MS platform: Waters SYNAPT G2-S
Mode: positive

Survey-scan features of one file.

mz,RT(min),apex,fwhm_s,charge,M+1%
467.203,12.83,4.3e3,23,1,27
663.453,12.83,4.1e3,16,-,-
124.087,13.24,1.2e4,250,1,6
229.141,13.24,4.2e3,263,-,-
371.162,13.24,3.7e3,20,-,-
784.720,13.24,3.6e3,72,1,26
125.083,13.24,2.5e3,263,-,-
216.922,13.29,4.8e3,20,-,-
230.140,13.29,4.6e3,17,-,-
194.117,13.29,3.2e3,17,-,-
101.950,13.43,4.5e3,15,-,-
130.958,13.43,4.4e3,12,-,-
131.930,13.51,4.9e3,12,-,-
108.962,13.51,2.3e3,16,-,-
113.964,13.71,1.8e4,39,-,-
141.959,13.76,2.9e3,52,-,-
137.988,13.84,1.0e4,40,1,8
191.940,13.84,5.1e3,55,-,-
126.972,13.90,2.4e3,63,-,-
